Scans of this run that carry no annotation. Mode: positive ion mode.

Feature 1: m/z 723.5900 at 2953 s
-----
* 184.073[100]
* 185.077[24]
* 186.077[10]
-----

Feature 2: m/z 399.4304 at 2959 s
-----
* 129.103[5]
* 199.165[12]
* 255.284[26]
* 299.195[100]
* 355.652[25]
* 382.464[10]
-----

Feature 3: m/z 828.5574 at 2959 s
-----
* 472.407[8]
* 476.576[10]
* 573.651[5]
* 574.563[8]
* 601.811[5]
* 644.044[5]
* 674.902[5]
* 686.702[5]
* 687.883[6]
* 743.812[5]
* 748.671[7]
* 768.735[26]
* 769.742[9]
* 770.820[8]
* 793.071[6]
* 794.891[10]
* 810.807[100]
* 811.719[10]
-----

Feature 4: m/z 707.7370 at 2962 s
-----
* 184.089[60]
* 185.141[11]
* 186.152[12]
* 523.731[5]
* 549.836[6]
* 551.738[15]
* 567.705[7]
* 597.666[100]
* 645.875[10]
* 652.013[6]
* 652.683[10]
* 663.672[24]
* 673.802[4]
* 690.183[5]
* 690.826[48]
* 691.801[9]
-----

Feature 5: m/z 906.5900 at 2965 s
-----
* 355.241[17]
* 429.366[16]
* 552.349[4]
* 601.718[100]
* 602.493[8]
* 627.779[5]
* 745.731[8]
* 766.780[5]
* 775.837[5]
* 777.867[5]
* 832.970[4]
* 847.541[9]
* 848.787[22]
* 861.888[6]
* 870.306[6]
* 871.748[6]
* 888.741[29]
* 889.903[20]
-----

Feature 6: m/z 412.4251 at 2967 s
-----
* 110.145[18]
* 110.897[19]
* 155.868[20]
* 192.096[16]
* 221.275[39]
* 245.281[15]
* 291.300[15]
* 301.320[21]
* 313.300[39]
* 324.693[24]
* 353.808[64]
* 355.395[33]
* 365.788[61]
* 366.687[100]
* 376.367[22]
* 382.666[20]
* 386.125[27]
-----

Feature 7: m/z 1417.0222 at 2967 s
-----
* 291.263[59]
* 336.676[46]
* 455.436[52]
* 571.642[92]
* 695.442[43]
* 750.044[42]
* 813.228[42]
* 814.012[46]
* 847.713[48]
* 909.428[42]
* 944.197[64]
* 957.511[59]
* 1052.063[100]
* 1105.131[45]
* 1131.005[55]
* 1206.906[44]
* 1305.228[88]
* 1389.214[48]
-----

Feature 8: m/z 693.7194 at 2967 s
-----
* 184.073[100]
* 185.077[16]
* 354.373[17]
-----

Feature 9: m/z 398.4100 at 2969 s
-----
* 93.892[24]
* 94.005[25]
* 108.150[24]
* 259.890[23]
* 354.369[35]
* 361.033[22]
* 370.403[100]
* 380.388[91]
-----

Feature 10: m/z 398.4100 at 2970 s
-----
* 128.087[6]
* 180.090[12]
* 226.930[7]
* 231.264[5]
* 250.310[5]
* 281.747[5]
* 299.346[26]
* 315.797[10]
* 368.859[18]
* 370.653[100]
* 371.773[8]
-----

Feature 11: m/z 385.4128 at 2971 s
-----
* 97.065[81]
* 98.136[31]
* 99.968[26]
* 103.075[39]
* 109.065[39]
* 137.126[27]
* 166.817[33]
* 202.943[25]
* 205.236[33]
* 212.237[71]
* 233.275[34]
* 245.194[29]
* 340.358[100]
* 367.332[63]
-----

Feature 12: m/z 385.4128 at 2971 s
-----
* 164.171[7]
* 193.010[7]
* 201.880[9]
* 215.266[9]
* 237.755[10]
* 246.122[12]
* 262.838[10]
* 279.261[7]
* 281.170[8]
* 283.781[11]
* 287.345[16]
* 293.253[21]
* 338.354[25]
* 341.207[100]
* 343.147[8]
* 366.654[41]
* 368.395[8]
* 371.077[11]
-----

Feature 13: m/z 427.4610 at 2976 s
-----
* 129.106[5]
* 185.208[40]
* 203.183[13]
* 269.284[60]
* 287.327[11]
* 297.232[26]
* 301.371[6]
* 315.359[100]
* 381.340[4]
-----

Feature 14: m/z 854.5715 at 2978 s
-----
* 184.173[11]
* 478.545[10]
* 490.488[10]
* 594.770[9]
* 599.843[12]
* 669.776[36]
* 713.769[13]
* 715.078[14]
* 767.748[14]
* 778.478[14]
* 787.317[9]
* 794.939[23]
* 796.019[11]
* 796.831[23]
* 819.670[10]
* 820.965[18]
* 836.799[100]
* 837.836[40]
-----

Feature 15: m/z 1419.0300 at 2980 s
-----
* 544.944[18]
* 671.684[18]
* 688.829[24]
* 689.827[72]
* 690.909[21]
* 706.856[13]
* 730.841[52]
* 731.841[23]
* 732.869[17]
* 913.877[100]
* 1026.124[15]
* 1136.495[13]
* 1189.817[12]
* 1258.095[23]
* 1261.169[14]
* 1356.412[17]
* 1388.552[18]
* 1399.087[69]
-----

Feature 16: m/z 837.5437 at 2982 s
-----
* 481.363[21]
* 555.542[32]
* 577.627[46]
* 579.545[16]
* 580.772[16]
* 611.351[15]
* 652.754[100]
* 696.755[16]
* 706.899[19]
* 752.849[44]
* 777.733[27]
* 778.707[15]
* 779.796[20]
* 805.772[14]
* 810.383[18]
* 819.827[43]
* 820.748[32]
* 829.179[19]
-----

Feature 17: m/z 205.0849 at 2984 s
-----
* 69.098[23]
* 109.959[31]
* 113.962[9]
* 121.100[92]
* 145.029[63]
* 164.177[8]
* 188.209[100]
-----

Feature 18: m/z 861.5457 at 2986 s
-----
* 184.073[70]
* 283.019[100]
* 284.022[32]
* 285.024[15]
* 577.520[6]
* 578.521[6]
* 579.524[21]
-----

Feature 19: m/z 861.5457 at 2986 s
-----
* 283.109[15]
* 579.778[9]
* 600.709[5]
* 601.707[25]
* 730.732[100]
* 843.947[6]
-----

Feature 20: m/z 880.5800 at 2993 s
-----
* 556.737[100]
* 557.455[13]
* 578.138[11]
* 708.831[14]
* 718.930[19]
* 752.915[12]
* 768.814[14]
* 789.495[51]
* 790.966[16]
* 820.793[13]
* 822.888[19]
* 831.674[28]
* 845.841[14]
* 848.917[12]
* 849.934[23]
* 863.083[59]
* 863.999[27]
* 871.892[35]
-----

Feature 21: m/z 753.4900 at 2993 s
-----
* 146.982[100]
* 184.073[37]
* 185.077[4]
* 439.220[4]
* 547.474[14]
* 548.477[26]
* 569.454[30]
* 570.458[50]
* 693.444[9]
* 694.448[16]
-----

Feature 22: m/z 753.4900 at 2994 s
-----
* 569.670[16]
* 570.694[11]
* 693.679[100]
* 694.688[72]
-----

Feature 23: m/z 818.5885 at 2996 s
-----
* 430.091[10]
* 433.704[10]
* 601.727[100]
* 631.716[11]
* 633.848[36]
* 654.059[13]
* 679.601[11]
* 688.703[15]
* 701.973[16]
* 709.794[13]
* 759.030[12]
* 759.864[10]
* 760.886[16]
* 773.730[17]
* 786.784[37]
* 800.918[69]
* 802.001[20]
* 807.440[16]
-----

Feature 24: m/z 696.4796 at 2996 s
-----
* 184.073[49]
* 185.077[20]
* 186.077[19]
* 281.248[9]
* 419.229[9]
* 460.271[11]
* 480.239[14]
* 481.244[13]
* 496.269[10]
* 527.255[38]
* 528.258[100]
* 536.300[28]
* 537.307[15]
* 583.318[17]
* 584.321[74]
* 592.362[24]
* 640.383[18]
* 648.426[18]
-----

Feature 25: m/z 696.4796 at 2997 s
-----
* 583.568[5]
* 584.527[12]
* 639.595[32]
* 640.565[87]
* 641.374[5]
* 648.642[8]
* 679.609[100]
-----

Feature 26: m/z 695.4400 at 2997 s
-----
* 184.073[100]
* 185.077[34]
* 186.077[21]
* 227.200[7]
* 228.204[7]
* 255.231[8]
* 256.235[9]
* 495.266[4]
* 509.243[4]
* 527.255[43]
* 535.296[7]
* 536.305[5]
* 583.318[62]
* 591.360[10]
* 639.380[24]
* 647.422[8]
* 695.441[4]
-----

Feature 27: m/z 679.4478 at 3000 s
-----
* 567.547[5]
* 568.559[14]
* 608.634[4]
* 623.706[31]
* 624.624[100]
-----

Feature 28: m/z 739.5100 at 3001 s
-----
* 163.197[9]
* 184.176[16]
* 211.108[14]
* 247.249[16]
* 265.323[80]
* 401.435[17]
* 419.418[28]
* 457.500[23]
* 475.490[51]
* 529.724[9]
* 598.747[12]
* 603.731[100]
* 679.715[24]
* 680.705[21]
* 683.607[7]
* 694.741[7]
* 721.105[9]
* 721.868[17]
-----

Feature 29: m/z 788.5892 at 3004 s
-----
* 184.150[25]
* 601.723[8]
* 602.778[15]
* 603.710[87]
* 604.591[5]
* 730.757[100]
* 770.835[9]
-----

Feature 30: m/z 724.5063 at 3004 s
-----
* 495.266[7]
* 496.269[13]
* 511.261[15]
* 512.263[40]
* 551.330[4]
* 552.331[14]
* 567.322[30]
* 568.326[100]
* 606.382[4]
* 608.393[5]
* 623.384[13]
* 624.389[90]
* 634.405[8]
* 662.443[5]
* 680.452[28]
-----

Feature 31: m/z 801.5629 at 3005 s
-----
* 184.162[34]
* 339.393[89]
* 393.449[9]
* 409.472[10]
* 463.442[6]
* 537.599[10]
* 563.579[6]
* 601.876[6]
* 616.838[8]
* 629.848[14]
* 647.808[9]
* 703.820[13]
* 743.911[9]
* 748.927[8]
* 765.880[18]
* 783.799[100]
* 792.797[14]
* 793.677[6]
-----

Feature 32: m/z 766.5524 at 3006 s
-----
* 184.096[66]
* 185.126[17]
* 303.380[12]
* 403.475[6]
* 475.485[8]
* 483.552[10]
* 501.582[7]
* 583.654[8]
* 623.535[13]
* 625.802[50]
* 629.773[24]
* 630.757[13]
* 679.608[100]
* 707.783[10]
* 708.768[12]
* 747.813[11]
* 748.754[37]
* 749.778[46]
-----

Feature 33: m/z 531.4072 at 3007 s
-----
* 111.142[7]
* 273.229[40]
* 291.248[32]
* 345.304[100]
* 419.432[5]
* 475.398[23]
* 513.546[63]
-----

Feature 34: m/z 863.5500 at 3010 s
-----
* 521.707[8]
* 581.741[7]
* 583.867[7]
* 602.802[15]
* 603.789[54]
* 674.673[6]
* 679.157[9]
* 731.931[42]
* 732.854[100]
* 787.728[7]
* 803.956[12]
* 805.041[15]
* 805.936[12]
* 822.715[6]
* 831.130[10]
* 831.904[13]
* 845.964[59]
* 846.938[10]
-----

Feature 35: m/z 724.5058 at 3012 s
-----
* 184.073[8]
* 439.204[5]
* 495.266[19]
* 511.261[56]
* 551.328[15]
* 567.323[100]
* 605.377[4]
* 623.385[62]
* 633.406[7]
* 679.448[16]
-----

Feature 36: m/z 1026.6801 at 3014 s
-----
* 520.635[11]
* 521.740[23]
* 522.765[23]
* 540.876[7]
* 683.807[6]
* 684.813[5]
* 846.922[5]
* 864.213[5]
* 864.966[11]
* 969.112[4]
* 995.006[5]
* 1008.429[14]
* 1009.077[100]
-----

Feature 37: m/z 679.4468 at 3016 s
-----
* 184.073[100]
* 185.077[12]
* 439.204[14]
* 455.198[7]
* 493.250[5]
* 495.266[17]
* 511.261[61]
* 549.313[6]
* 551.329[5]
* 567.323[41]
* 623.386[13]
-----

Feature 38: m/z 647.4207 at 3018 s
-----
* 479.234[6]
* 535.297[51]
* 591.360[100]
* 647.422[87]
-----

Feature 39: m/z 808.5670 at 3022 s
-----
* 184.087[40]
* 222.105[5]
* 537.571[17]
* 606.572[6]
* 621.621[31]
* 634.661[7]
* 636.643[6]
* 648.697[19]
* 649.647[76]
* 650.634[100]
* 666.594[21]
* 677.679[5]
* 678.683[22]
* 694.726[11]
* 762.779[17]
* 790.838[16]
-----

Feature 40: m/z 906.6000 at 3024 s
-----
* 355.242[11]
* 374.422[7]
* 429.214[12]
* 555.662[5]
* 562.623[5]
* 601.682[100]
* 664.745[4]
* 730.831[7]
* 747.944[5]
* 832.217[5]
* 848.831[11]
* 870.961[5]
* 872.070[7]
* 888.310[10]
* 888.946[19]
* 889.981[7]
-----

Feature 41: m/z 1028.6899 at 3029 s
-----
* 520.731[10]
* 521.646[8]
* 522.730[11]
* 523.836[7]
* 540.667[5]
* 627.775[12]
* 686.691[5]
* 866.169[8]
* 866.977[6]
* 898.761[5]
* 941.057[6]
* 953.190[6]
* 969.218[6]
* 970.127[4]
* 970.899[7]
* 1011.025[100]
* 1011.926[6]
* 1012.979[6]
-----

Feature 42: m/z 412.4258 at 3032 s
-----
* 128.149[21]
* 151.105[15]
* 187.188[17]
* 191.133[20]
* 192.182[15]
* 196.219[27]
* 266.821[16]
* 301.314[100]
* 303.257[14]
* 306.237[53]
* 323.955[30]
* 351.749[57]
* 378.747[17]
* 381.787[19]
* 392.687[42]
* 398.671[25]
-----

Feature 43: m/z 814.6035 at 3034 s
-----
* 184.144[49]
* 185.136[5]
* 627.794[10]
* 628.775[16]
* 629.751[100]
* 756.877[8]
* 796.840[15]
-----

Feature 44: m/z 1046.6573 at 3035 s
-----
* 498.505[7]
* 499.457[6]
* 884.902[100]
* 885.862[34]
-----

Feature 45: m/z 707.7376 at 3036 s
-----
* 184.073[100]
* 185.077[31]
* 186.077[20]
* 354.373[21]
-----

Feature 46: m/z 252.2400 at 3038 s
-----
* 113.130[12]
* 138.176[100]
* 181.215[9]
-----

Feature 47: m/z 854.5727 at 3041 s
-----
* 184.167[10]
* 559.698[9]
* 588.632[9]
* 593.983[9]
* 594.868[13]
* 597.731[11]
* 599.792[9]
* 669.746[9]
* 681.920[8]
* 695.448[16]
* 729.391[9]
* 774.013[12]
* 794.665[8]
* 818.745[25]
* 820.779[46]
* 822.897[19]
* 836.891[100]
* 837.820[41]
-----

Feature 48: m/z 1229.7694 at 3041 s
-----
* 310.349[72]
* 437.098[61]
* 506.689[36]
* 604.726[40]
* 650.496[46]
* 713.547[67]
* 730.909[96]
* 754.321[49]
* 767.835[69]
* 860.334[39]
* 891.538[51]
* 1044.782[53]
* 1088.059[45]
* 1116.187[67]
* 1146.599[38]
* 1175.209[100]
* 1196.026[44]
* 1212.413[86]
-----

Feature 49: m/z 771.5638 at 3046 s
-----
* 184.126[76]
* 195.084[82]
* 434.504[18]
* 489.723[12]
* 577.766[96]
* 586.829[19]
* 588.827[22]
* 599.714[100]
* 601.825[69]
* 602.715[21]
* 617.755[16]
* 630.896[29]
* 711.682[77]
* 712.760[94]
* 713.760[26]
* 752.879[26]
* 753.807[79]
* 754.673[28]
-----

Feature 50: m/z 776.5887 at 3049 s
-----
* 184.126[100]
* 184.841[11]
* 496.583[4]
* 577.759[5]
* 591.001[6]
* 591.817[50]
* 593.938[13]
* 635.804[7]
* 663.839[5]
* 716.889[15]
* 717.700[65]
* 718.746[44]
* 758.716[49]
* 759.723[9]
-----

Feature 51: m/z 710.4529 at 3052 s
-----
* 106.914[4]
* 134.981[8]
* 164.008[11]
* 184.073[100]
* 185.077[16]
* 186.078[6]
* 547.469[9]
* 569.450[11]
* 598.489[8]
* 647.420[19]
-----

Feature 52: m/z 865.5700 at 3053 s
-----
* 552.950[19]
* 577.833[17]
* 582.620[16]
* 583.762[13]
* 603.688[22]
* 604.829[18]
* 605.839[35]
* 726.852[14]
* 806.375[28]
* 807.108[28]
* 807.796[46]
* 817.238[11]
* 833.331[21]
* 833.966[94]
* 847.026[17]
* 847.915[100]
* 849.021[11]
* 856.696[13]
-----

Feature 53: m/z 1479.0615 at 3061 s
-----
* 549.568[21]
* 688.900[21]
* 718.937[25]
* 721.749[26]
* 731.247[27]
* 749.760[30]
* 778.916[22]
* 794.491[29]
* 1135.069[31]
* 1227.423[27]
* 1239.270[25]
* 1297.302[21]
* 1352.573[28]
* 1432.008[33]
* 1461.361[44]
* 1462.658[30]
* 1465.723[98]
* 1471.827[100]
-----

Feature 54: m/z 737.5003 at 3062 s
-----
* 184.073[100]
* 185.077[12]
* 639.439[20]
* 661.442[7]
-----

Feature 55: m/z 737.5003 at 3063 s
-----
* 184.159[59]
* 185.206[6]
* 551.841[9]
* 552.742[69]
* 596.818[15]
* 624.655[14]
* 625.917[8]
* 639.654[79]
* 647.712[7]
* 674.837[7]
* 677.792[5]
* 679.641[100]
* 718.924[10]
* 719.987[15]
-----

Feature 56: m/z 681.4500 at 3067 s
-----
* 264.269[6]
* 265.272[7]
* 438.190[8]
* 439.193[7]
* 475.260[7]
* 493.246[5]
* 494.253[33]
* 495.257[46]
* 496.267[10]
* 497.272[11]
* 549.313[7]
* 550.317[46]
* 551.319[100]
* 606.380[10]
* 607.382[39]
* 663.447[4]
-----

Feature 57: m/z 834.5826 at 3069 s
-----
* 184.184[19]
* 563.599[7]
* 633.669[7]
* 647.716[10]
* 660.713[13]
* 661.707[6]
* 662.730[10]
* 674.796[9]
* 675.729[100]
* 676.703[32]
* 679.779[13]
* 692.717[6]
* 702.719[5]
* 703.790[12]
* 704.757[36]
* 720.708[18]
* 788.855[19]
* 816.859[5]
-----

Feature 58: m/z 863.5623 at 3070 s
-----
* 434.426[8]
* 496.586[7]
* 511.491[8]
* 539.702[9]
* 555.604[17]
* 581.632[13]
* 603.755[100]
* 607.620[9]
* 625.738[8]
* 679.607[20]
* 689.516[6]
* 731.819[25]
* 732.863[31]
* 806.007[12]
* 818.824[11]
* 827.741[7]
* 831.782[8]
* 845.861[50]
-----

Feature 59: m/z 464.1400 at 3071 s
-----
* 90.026[4]
* 106.909[5]
* 149.045[32]
* 150.044[4]
* 151.041[15]
* 167.055[11]
* 204.237[4]
* 225.044[10]
* 227.039[6]
* 326.985[11]
* 341.016[10]
* 342.020[7]
* 343.015[35]
* 359.029[14]
* 360.029[14]
* 361.026[100]
* 411.681[4]
-----

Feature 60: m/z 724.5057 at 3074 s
-----
* 184.073[12]
* 493.248[5]
* 495.265[5]
* 549.312[42]
* 551.328[9]
* 605.375[100]
* 607.391[6]
* 661.437[90]
* 679.448[9]
-----

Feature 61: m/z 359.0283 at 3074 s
-----
* 63.075[13]
* 70.935[14]
* 123.163[13]
* 178.092[15]
* 191.217[51]
* 207.129[26]
* 231.195[14]
* 235.136[14]
* 256.272[16]
* 270.334[13]
* 271.180[35]
* 275.254[17]
* 288.023[30]
* 314.359[12]
* 328.704[15]
* 340.754[75]
* 342.343[100]
* 343.322[56]
-----

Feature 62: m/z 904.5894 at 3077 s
-----
* 353.296[19]
* 494.878[19]
* 564.108[18]
* 569.454[17]
* 575.742[39]
* 605.812[19]
* 707.228[26]
* 785.884[42]
* 788.002[21]
* 845.721[60]
* 859.930[22]
* 861.208[17]
* 871.127[31]
* 873.110[41]
* 882.362[36]
* 886.393[55]
* 887.146[100]
* 888.082[62]
-----

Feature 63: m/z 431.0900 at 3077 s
-----
* 149.045[33]
* 150.044[5]
* 151.042[12]
* 167.055[12]
* 169.052[5]
* 225.042[5]
* 326.983[7]
* 341.018[6]
* 342.018[7]
* 343.015[41]
* 344.994[5]
* 359.028[19]
* 360.029[16]
* 361.026[100]
* 431.085[4]
-----

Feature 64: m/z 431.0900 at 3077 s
-----
* 341.195[15]
* 342.224[15]
* 343.209[100]
* 344.111[5]
-----

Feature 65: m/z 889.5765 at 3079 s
-----
* 210.244[8]
* 581.510[5]
* 603.820[17]
* 607.636[9]
* 628.729[10]
* 629.737[100]
* 756.845[10]
* 757.872[14]
* 758.814[62]
* 813.800[6]
* 831.920[13]
* 857.914[7]
* 871.755[20]
-----

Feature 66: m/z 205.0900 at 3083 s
-----
* 104.942[7]
* 109.123[12]
* 123.053[8]
* 143.146[14]
* 148.937[100]
* 164.065[30]
* 174.223[4]
* 182.781[5]
* 188.100[33]
* 190.093[8]
-----

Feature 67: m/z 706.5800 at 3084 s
-----
* 184.073[100]
* 185.077[26]
* 186.078[20]
-----

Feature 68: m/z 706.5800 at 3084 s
-----
* 184.157[100]
* 185.096[38]
* 186.111[21]
* 687.789[18]
* 688.770[7]
-----

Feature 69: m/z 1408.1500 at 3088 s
-----
* 703.833[92]
* 704.818[100]
* 705.800[30]
* 718.884[5]
* 886.896[54]
* 887.909[82]
* 888.935[29]
-----

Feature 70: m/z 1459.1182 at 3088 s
-----
* 703.803[59]
* 717.780[4]
* 756.772[81]
* 770.886[7]
* 939.047[5]
* 939.920[100]
-----

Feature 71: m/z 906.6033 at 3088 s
-----
* 202.134[30]
* 275.758[26]
* 281.133[20]
* 341.204[60]
* 355.288[46]
* 383.666[21]
* 429.281[21]
* 484.955[32]
* 564.499[41]
* 575.575[37]
* 582.807[24]
* 629.688[20]
* 646.797[36]
* 760.714[20]
* 761.940[22]
* 862.431[18]
* 888.949[47]
* 889.988[100]
-----

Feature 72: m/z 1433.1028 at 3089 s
-----
* 703.752[64]
* 717.865[4]
* 730.739[84]
* 744.864[8]
* 913.213[9]
* 913.857[100]
-----

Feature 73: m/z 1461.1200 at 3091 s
-----
* 703.806[39]
* 704.834[44]
* 705.817[9]
* 730.838[5]
* 756.770[50]
* 757.800[72]
* 758.775[18]
* 770.845[4]
* 771.919[7]
* 939.889[68]
* 940.902[100]
* 941.907[28]
-----

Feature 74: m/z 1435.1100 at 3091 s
-----
* 703.786[46]
* 704.791[53]
* 705.769[15]
* 730.755[59]
* 731.760[70]
* 732.738[22]
* 744.846[7]
* 745.755[10]
* 913.858[71]
* 914.853[100]
* 915.837[36]
-----

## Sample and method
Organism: Homo sapiens
Mass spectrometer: LTQ Orbitrap Velos
Study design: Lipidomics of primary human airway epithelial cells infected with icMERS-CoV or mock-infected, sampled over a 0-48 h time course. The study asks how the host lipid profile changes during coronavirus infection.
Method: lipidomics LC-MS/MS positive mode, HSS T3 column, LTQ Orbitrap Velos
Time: 0 h
Material: primary human airway epithelial cells
Treatment: mock infection
Title: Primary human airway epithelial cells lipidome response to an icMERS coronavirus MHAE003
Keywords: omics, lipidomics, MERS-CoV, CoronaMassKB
